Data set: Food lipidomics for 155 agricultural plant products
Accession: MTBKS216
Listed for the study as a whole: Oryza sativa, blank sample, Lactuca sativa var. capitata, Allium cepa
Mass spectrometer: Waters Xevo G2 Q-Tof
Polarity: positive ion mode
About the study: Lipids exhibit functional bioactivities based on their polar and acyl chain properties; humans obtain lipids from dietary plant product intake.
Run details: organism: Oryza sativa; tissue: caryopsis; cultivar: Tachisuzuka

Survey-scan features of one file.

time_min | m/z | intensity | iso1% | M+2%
4.43 | 537.508 | 1.4e3 | - | -
4.43 | 420.315 | 1.4e3 | - | -
4.46 | 631.505 | 1.4e3 | - | -
4.46 | 942.730 | 6.8e2 | - | -
4.46 | 246.171 | 6.3e2 | - | -
4.46 | 209.122 | 6.3e2 | - | -
4.46 | 371.313 | 6.1e2 | - | -
4.48 | 409.382 | 1.8e3 | 31 | -
4.48 | 814.600 | 1.1e3 | - | -
4.48 | 213.153 | 7.2e2 | - | -
4.48 | 139.051 | 6.5e2 | - | -
4.48 | 244.161 | 6.3e2 | - | -
4.51 | 880.535 | 1.0e3 | - | -
4.51 | 274.167 | 6.0e2 | - | -
4.52 | 187.100 | 8.4e2 | - | -
4.52 | 111.082 | 6.4e2 | - | -
4.54 | 798.558 | 1.8e3 | - | -
4.54 | 810.618 | 1.3e3 | - | -
4.54 | 628.551 | 1.3e3 | - | -
4.55 | 195.108 | 8.7e2 | - | -
4.57 | 740.518 | 1.4e3 | - | -
4.57 | 199.171 | 7.1e2 | - | -
4.59 | 442.398 | 1.9e3 | - | -
4.62 | 149.934 | 1.7e3 | - | -
4.62 | 803.564 | 8.6e2 | 59 | -
4.62 | 193.145 | 7.9e2 | - | -
4.62 | 223.131 | 6.3e2 | - | -
4.64 | 213.155 | 6.9e2 | - | -
4.67 | 279.232 | 1.7e3 | - | -
4.67 | 195.141 | 7.9e2 | - | -
4.67 | 241.145 | 7.3e2 | - | -
4.67 | 215.128 | 6.0e2 | - | -
4.69 | 944.750 | 8.8e2 | - | -
4.69 | 137.097 | 6.5e2 | - | -
4.71 | 777.614 | 8.6e2 | - | -
4.71 | 283.157 | 6.4e2 | - | -
4.73 | 229.145 | 9.9e2 | - | -
4.73 | 157.089 | 9.7e2 | - | -
4.73 | 244.155 | 7.5e2 | - | -
4.73 | 381.352 | 7.4e2 | - | -
4.73 | 245.138 | 7.4e2 | - | -
4.73 | 779.564 | 7.2e2 | - | -
4.75 | 190.958 | 1.5e3 | - | -
4.75 | 413.267 | 7.0e2 | - | -
4.76 | 788.617 | 1.7e3 | - | -
4.76 | 199.168 | 7.6e2 | - | -
4.76 | 205.089 | 6.2e2 | - | -
4.78 | 123.086 | 8.6e2 | - | -
4.78 | 205.086 | 8.5e2 | - | -
4.78 | 371.321 | 7.8e2 | - | -
4.78 | 770.569 | 7.2e2 | - | -
4.78 | 759.586 | 6.5e2 | - | -
4.79 | 758.571 | 1.5e3 | - | -
4.79 | 603.448 | 1.3e3 | - | -
4.79 | 251.184 | 1.3e3 | - | -
4.79 | 584.526 | 9.2e2 | - | -
4.79 | 239.128 | 8.7e2 | - | -
4.79 | 562.509 | 8.4e2 | - | -
4.79 | 488.464 | 8.3e2 | - | -
4.79 | 169.125 | 6.5e2 | - | -
4.79 | 399.356 | 6.2e2 | - | -
4.80 | 420.322 | 1.1e3 | - | -
4.80 | 213.150 | 7.0e2 | - | -
4.80 | 246.169 | 6.6e2 | - | -
4.80 | 267.118 | 6.5e2 | - | -
4.81 | 588.466 | 1.2e3 | - | -
4.81 | 195.131 | 7.5e2 | - | -
4.81 | 211.102 | 6.0e2 | - | -
4.82 | 578.507 | 1.8e3 | - | -
4.82 | 589.429 | 1.0e3 | - | -
4.82 | 606.539 | 7.7e2 | - | -
4.83 | 584.559 | 1.7e3 | - | -
4.83 | 211.133 | 1.4e3 | - | -
4.83 | 754.619 | 7.9e2 | - | -
4.83 | 590.415 | 6.6e2 | - | -
4.83 | 199.096 | 6.4e2 | - | -
4.84 | 167.107 | 1.0e3 | - | -
4.84 | 562.483 | 9.4e2 | - | -
4.84 | 237.152 | 6.6e2 | - | -
4.84 | 624.605 | 6.6e2 | - | -
4.84 | 143.071 | 6.5e2 | - | -
4.85 | 582.589 | 1.1e3 | - | -
4.85 | 1074.049 | 9.7e2 | - | -
4.85 | 670.645 | 8.1e2 | - | -
4.85 | 139.049 | 8.0e2 | - | -
4.85 | 255.194 | 7.8e2 | - | -
4.85 | 197.119 | 5.9e2 | - | -
4.86 | 429.372 | 1.3e3 | - | -
4.86 | 129.104 | 1.3e3 | - | -
4.86 | 165.093 | 1.0e3 | - | -
4.86 | 157.085 | 1.0e3 | - | -
4.86 | 171.101 | 9.9e2 | - | -
4.86 | 151.100 | 9.6e2 | - | -
4.86 | 577.420 | 8.7e2 | - | -
4.86 | 115.075 | 7.3e2 | - | -
4.86 | 773.614 | 7.1e2 | - | -
4.86 | 274.168 | 6.3e2 | - | -
4.88 | 155.109 | 1.2e3 | - | -
4.88 | 260.150 | 7.8e2 | - | -
4.89 | 209.119 | 8.5e2 | - | -
4.89 | 193.153 | 8.2e2 | - | -
4.90 | 217.195 | 1.7e3 | - | -
4.90 | 399.342 | 8.3e2 | - | -
4.90 | 185.118 | 7.9e2 | - | -
4.92 | 782.570 | 6.8e2 | - | -
4.94 | 195.066 | 9.9e2 | - | -
4.94 | 293.175 | 9.0e2 | - | -
4.94 | 213.112 | 9.0e2 | - | -
4.94 | 810.595 | 7.0e2 | - | -
4.94 | 156.112 | 6.4e2 | - | -
4.96 | 199.098 | 6.3e2 | - | -
4.98 | 838.638 | 1.8e3 | 57 | -
4.98 | 634.435 | 1.1e3 | - | -
4.98 | 193.147 | 7.0e2 | - | -
4.98 | 449.328 | 6.3e2 | - | -
5.01 | 704.582 | 1.8e3 | 63 | -
5.01 | 183.102 | 1.5e3 | - | -
5.01 | 559.517 | 1.1e3 | - | -
5.01 | 279.234 | 1.0e3 | - | -
5.01 | 255.160 | 9.3e2 | - | -
5.01 | 399.346 | 9.1e2 | - | -
5.01 | 623.536 | 8.9e2 | - | -
5.03 | 588.531 | 1.9e3 | - | -
5.03 | 677.578 | 1.3e3 | - | -
5.03 | 635.448 | 1.0e3 | - | -
5.03 | 244.154 | 6.8e2 | - | -
5.04 | 558.509 | 1.7e3 | - | -
5.04 | 787.582 | 1.2e3 | - | -
5.05 | 209.116 | 1.1e3 | - | -
5.05 | 600.508 | 1.1e3 | - | -
5.05 | 267.151 | 8.2e2 | - | -
5.05 | 918.734 | 7.5e2 | 72 | -
5.05 | 429.373 | 6.4e2 | - | -
5.07 | 427.379 | 1.5e3 | - | -
5.07 | 171.150 | 1.2e3 | - | -
5.07 | 318.192 | 6.8e2 | - | -
5.09 | 121.124 | 1.8e3 | - | -
5.09 | 781.569 | 1.3e3 | - | -
5.09 | 944.741 | 7.3e2 | - | -
5.09 | 610.193 | 7.0e2 | - | -
5.09 | 109.102 | 6.9e2 | - | -
5.09 | 586.529 | 6.5e2 | - | -
5.09 | 239.137 | 6.4e2 | - | -
5.12 | 585.534 | 1.5e3 | - | -
5.12 | 203.181 | 1.4e3 | - | -
5.12 | 449.340 | 6.9e2 | - | -
5.12 | 246.174 | 6.3e2 | - | -
5.14 | 191.182 | 1.5e3 | - | -
5.14 | 648.499 | 1.2e3 | - | -
5.14 | 245.225 | 1.0e3 | - | -
5.14 | 690.511 | 9.6e2 | - | -
5.14 | 758.572 | 7.8e2 | 53 | -
5.15 | 641.386 | 1.3e3 | - | -
5.15 | 190.955 | 1.1e3 | - | -
5.15 | 195.140 | 8.9e2 | - | -
5.15 | 257.140 | 7.7e2 | - | -
5.15 | 691.515 | 7.1e2 | - | -
5.15 | 290.159 | 6.5e2 | - | -
5.15 | 165.094 | 6.4e2 | - | -
5.17 | 563.507 | 1.6e3 | - | -
5.17 | 1197.887 | 9.4e2 | - | -
5.17 | 209.119 | 7.7e2 | - | -
5.17 | 241.143 | 7.6e2 | - | -
5.17 | 371.310 | 7.0e2 | - | -
5.17 | 163.139 | 6.9e2 | - | -
5.17 | 246.170 | 6.4e2 | - | -
5.17 | 924.719 | 6.0e2 | - | -
5.18 | 215.130 | 1.1e3 | - | -
5.18 | 171.103 | 1.1e3 | - | -
5.18 | 187.096 | 8.3e2 | - | -
5.18 | 197.117 | 7.8e2 | - | -
5.18 | 758.559 | 5.9e2 | - | -
5.20 | 594.458 | 1.3e3 | - | -
5.20 | 760.588 | 1.2e3 | - | -
5.21 | 830.670 | 1.4e3 | - | -
5.21 | 772.586 | 6.1e2 | - | -
5.24 | 147.934 | 1.7e3 | - | -
5.24 | 591.445 | 1.4e3 | - | -
5.24 | 726.615 | 1.3e3 | - | -
5.24 | 171.153 | 9.3e2 | - | -
5.24 | 580.449 | 8.9e2 | - | -
5.24 | 444.403 | 8.4e2 | - | -
5.27 | 698.579 | 6.7e2 | - | -
5.27 | 666.574 | 6.2e2 | - | -
5.32 | 828.657 | 6.2e2 | - | -
5.35 | 706.595 | 1.7e3 | 53 | -
5.35 | 634.484 | 9.4e2 | - | -
5.35 | 239.130 | 9.4e2 | - | -
5.35 | 710.593 | 7.1e2 | - | -
5.37 | 655.610 | 1.5e3 | - | -
5.37 | 260.155 | 6.7e2 | - | -
5.37 | 269.137 | 6.2e2 | - | -
5.41 | 894.552 | 1.0e3 | - | -
5.42 | 195.066 | 1.7e3 | - | -
5.42 | 260.146 | 8.6e2 | - | -
5.42 | 193.124 | 7.3e2 | - | -
5.42 | 271.154 | 6.7e2 | - | -
5.43 | 786.600 | 1.2e3 | - | -
5.43 | 227.200 | 8.4e2 | - | -
5.43 | 816.649 | 7.6e2 | - | -
5.43 | 255.155 | 6.1e2 | - | -
5.44 | 227.126 | 1.6e3 | - | -
5.44 | 893.537 | 1.3e3 | - | -
5.45 | 868.682 | 9.8e2 | - | -
5.45 | 199.172 | 7.8e2 | - | -
5.45 | 185.082 | 7.6e2 | - | -
5.47 | 262.165 | 8.2e2 | - | -
5.47 | 850.695 | 8.1e2 | - | -
5.47 | 195.132 | 7.4e2 | - | -
5.47 | 883.644 | 6.8e2 | - | -
5.47 | 245.140 | 6.0e2 | - | -
5.48 | 251.186 | 1.6e3 | - | -
5.48 | 399.344 | 1.2e3 | - | -
5.48 | 624.563 | 1.0e3 | - | -
5.48 | 114.092 | 9.5e2 | - | -
5.48 | 201.115 | 6.4e2 | - | -
5.48 | 197.121 | 6.4e2 | - | -
5.50 | 190.960 | 1.6e3 | - | -
5.50 | 141.091 | 8.1e2 | - | -
5.50 | 129.106 | 7.6e2 | - | -
5.51 | 227.130 | 1.8e3 | - | -
5.51 | 427.379 | 1.7e3 | - | -
5.51 | 183.105 | 1.5e3 | - | -
5.51 | 225.111 | 7.0e2 | - | -
5.51 | 830.653 | 6.9e2 | - | -
5.51 | 156.109 | 6.5e2 | - | -
5.52 | 420.317 | 1.6e3 | - | -
5.52 | 607.464 | 1.3e3 | - | -
5.52 | 260.151 | 8.2e2 | - | -
5.52 | 179.107 | 6.2e2 | - | -
5.53 | 304.177 | 6.9e2 | - | -
5.53 | 153.091 | 6.7e2 | - | -
5.53 | 165.093 | 6.3e2 | - | -
5.53 | 211.135 | 1.3e3 | - | -
5.53 | 157.088 | 1.1e3 | - | -
5.53 | 241.145 | 6.4e2 | - | -
5.54 | 171.149 | 1.4e3 | - | -
5.54 | 829.648 | 1.3e3 | - | -
5.54 | 924.730 | 8.8e2 | - | -
5.54 | 139.044 | 7.8e2 | - | -
5.54 | 411.399 | 6.6e2 | - | -
5.54 | 628.578 | 6.5e2 | - | -
5.55 | 789.635 | 9.4e2 | - | -
5.56 | 678.601 | 1.5e3 | - | -
5.56 | 592.488 | 1.3e3 | - | -
5.56 | 601.531 | 8.6e2 | - | -
5.56 | 594.462 | 6.2e2 | - | -
5.58 | 427.376 | 1.8e3 | 26 | -
5.58 | 149.022 | 1.6e3 | - | -
5.58 | 157.085 | 1.4e3 | - | -
5.58 | 1187.028 | 1.0e3 | - | -
5.58 | 600.550 | 8.8e2 | - | -
5.58 | 682.605 | 7.6e2 | - | -
5.58 | 271.190 | 6.7e2 | - | -
5.58 | 241.143 | 6.5e2 | 26 | -
5.59 | 653.589 | 1.9e3 | 66 | -
5.59 | 596.537 | 1.2e3 | - | -
5.59 | 313.276 | 1.1e3 | - | -
5.59 | 678.588 | 1.1e3 | - | -
5.59 | 615.574 | 9.5e2 | - | -
5.59 | 684.206 | 7.7e2 | - | -
5.59 | 554.500 | 7.2e2 | - | -
5.61 | 420.308 | 1.6e3 | - | -
5.61 | 902.753 | 1.2e3 | - | -
5.61 | 700.623 | 1.1e3 | - | -
5.61 | 399.353 | 1.0e3 | - | -
5.61 | 185.117 | 8.0e2 | - | -
5.62 | 627.564 | 1.2e3 | - | -
5.62 | 211.132 | 1.1e3 | - | -
5.62 | 151.094 | 9.2e2 | - | -
5.62 | 615.553 | 8.5e2 | - | -
5.62 | 842.657 | 7.0e2 | - | -
5.62 | 260.148 | 6.5e2 | - | -
5.62 | 728.629 | 6.2e2 | - | -
5.62 | 195.119 | 6.1e2 | - | -
5.63 | 668.614 | 1.5e3 | - | -
5.63 | 244.151 | 1.1e3 | - | -
5.63 | 156.112 | 7.8e2 | - | -
5.63 | 169.121 | 6.9e2 | - | -
5.63 | 760.567 | 6.9e2 | 39 | -
5.64 | 902.738 | 1.5e3 | 34 | -
5.64 | 926.728 | 1.4e3 | 81 | -
5.64 | 849.643 | 9.9e2 | - | -
5.64 | 269.133 | 6.0e2 | - | -
5.66 | 929.763 | 1.7e3 | - | -
5.66 | 846.695 | 9.1e2 | - | -
5.66 | 245.133 | 7.4e2 | - | -
5.67 | 1019.767 | 1.7e3 | - | -
5.67 | 229.144 | 1.2e3 | - | -
5.67 | 709.608 | 1.1e3 | 65 | -
5.67 | 727.437 | 9.6e2 | - | -
5.67 | 572.539 | 8.7e2 | - | -
5.69 | 339.287 | 1.8e3 | - | -
5.69 | 211.135 | 1.4e3 | - | -
5.69 | 708.607 | 1.2e3 | - | -
5.69 | 288.180 | 8.5e2 | - | -
5.69 | 213.114 | 6.0e2 | - | -
5.71 | 239.131 | 8.0e2 | - | -
5.71 | 754.643 | 7.9e2 | 61 | -
5.71 | 760.583 | 7.6e2 | - | -
5.73 | 638.489 | 1.4e3 | - | -
5.73 | 183.093 | 1.0e3 | - | -
5.73 | 157.084 | 8.1e2 | - | -
5.73 | 701.488 | 7.6e2 | - | -
5.74 | 209.114 | 6.9e2 | - | -
5.74 | 179.109 | 6.9e2 | - | -
5.74 | 141.089 | 6.8e2 | - | -
5.74 | 260.151 | 6.5e2 | - | -
5.74 | 393.292 | 6.2e2 | - | -
5.76 | 246.172 | 7.6e2 | - | -
5.76 | 171.134 | 7.4e2 | - | -
5.76 | 209.117 | 7.2e2 | - | -
5.76 | 269.168 | 7.0e2 | - | -
5.77 | 255.159 | 8.9e2 | - | -
5.77 | 790.664 | 1.4e3 | 73 | -
5.77 | 123.084 | 7.2e2 | - | -
5.78 | 765.643 | 1.4e3 | 66 | -
5.78 | 666.587 | 8.1e2 | - | -
5.78 | 413.267 | 7.9e2 | - | -
5.78 | 197.113 | 6.9e2 | - | -
5.78 | 130.160 | 6.9e2 | - | -
5.80 | 193.144 | 9.8e2 | - | -
5.80 | 101.060 | 9.2e2 | - | -
5.80 | 807.607 | 7.3e2 | - | -
5.80 | 267.147 | 6.3e2 | - | -
5.81 | 251.183 | 1.6e3 | - | -
5.81 | 803.652 | 8.2e2 | - | -
5.83 | 127.113 | 6.5e2 | - | -
5.83 | 293.167 | 6.0e2 | - | -
5.84 | 223.094 | 6.6e2 | - | -
5.85 | 651.643 | 9.3e2 | 57 | -
5.85 | 905.780 | 7.8e2 | - | -
5.85 | 171.098 | 7.0e2 | - | -
5.85 | 872.626 | 6.6e2 | - | -
5.85 | 114.091 | 6.1e2 | - | -
5.85 | 669.545 | 9.5e2 | - | -
5.85 | 195.123 | 8.4e2 | - | -
5.85 | 420.318 | 8.2e2 | - | -
5.85 | 850.697 | 7.2e2 | - | -
5.86 | 662.608 | 1.2e3 | - | -
5.86 | 856.695 | 7.5e2 | - | -
5.86 | 795.600 | 7.2e2 | - | -
5.86 | 831.679 | 6.9e2 | - | -
5.86 | 786.598 | 6.1e2 | - | -
5.86 | 626.576 | 6.0e2 | - | -
5.86 | 119.089 | 9.3e2 | - | -
5.86 | 260.149 | 8.6e2 | - | -
5.86 | 199.173 | 7.2e2 | - | -
5.87 | 151.097 | 1.0e3 | - | -
5.87 | 371.308 | 6.9e2 | - | -
5.87 | 926.741 | 1.7e3 | - | -
5.87 | 929.774 | 1.2e3 | - | -
5.87 | 144.983 | 8.7e2 | - | -
5.87 | 444.397 | 7.9e2 | - | -
5.87 | 860.647 | 7.6e2 | - | -
5.87 | 932.781 | 7.2e2 | - | -
5.88 | 102.091 | 1.4e3 | - | -
5.88 | 929.737 | 1.2e3 | - | -
5.88 | 805.648 | 9.3e2 | - | -
5.88 | 978.725 | 8.9e2 | - | -
5.88 | 183.138 | 8.9e2 | - | -
5.88 | 169.122 | 8.1e2 | - | -
5.88 | 817.656 | 6.1e2 | - | -
5.88 | 964.751 | 6.9e2 | 55 | -
5.88 | 243.125 | 6.5e2 | - | -
5.88 | 792.645 | 6.3e2 | - | -
5.89 | 995.760 | 1.6e3 | - | -
5.89 | 234.139 | 6.7e2 | - | -
5.89 | 229.137 | 6.5e2 | - | -
5.89 | 267.151 | 6.4e2 | - | -
5.89 | 167.035 | 5.9e2 | - | -
5.89 | 199.169 | 7.8e2 | - | -
5.89 | 241.148 | 7.3e2 | - | -
5.89 | 262.164 | 6.8e2 | - | -
5.89 | 996.777 | 1.4e3 | - | -
5.89 | 211.093 | 6.1e2 | - | -
5.90 | 255.159 | 1.3e3 | - | -
5.90 | 816.672 | 1.1e3 | - | -
5.90 | 201.113 | 8.3e2 | - | -
5.90 | 840.697 | 7.5e2 | - | -
5.90 | 427.377 | 1.8e3 | - | -
5.90 | 714.655 | 9.3e2 | - | -
5.90 | 195.127 | 7.3e2 | - | -
5.90 | 213.111 | 7.0e2 | - | -
5.91 | 927.734 | 1.2e3 | - | -
5.91 | 253.141 | 7.3e2 | - | -
5.91 | 997.791 | 6.5e2 | - | -
5.91 | 111.093 | 6.4e2 | - | -
5.91 | 190.957 | 1.5e3 | - | -
5.91 | 1000.742 | 1.1e3 | - | -
5.91 | 229.141 | 9.6e2 | - | -
5.92 | 979.744 | 1.0e3 | - | -
5.93 | 183.102 | 1.5e3 | - | -
5.93 | 171.144 | 9.6e2 | - | -
5.93 | 826.600 | 6.6e2 | - | -
5.93 | 760.592 | 6.4e2 | - | -
5.93 | 420.326 | 1.1e3 | - | -
5.93 | 978.741 | 9.4e2 | - | -
5.93 | 121.103 | 8.6e2 | - | -
5.93 | 905.755 | 7.5e2 | - | -
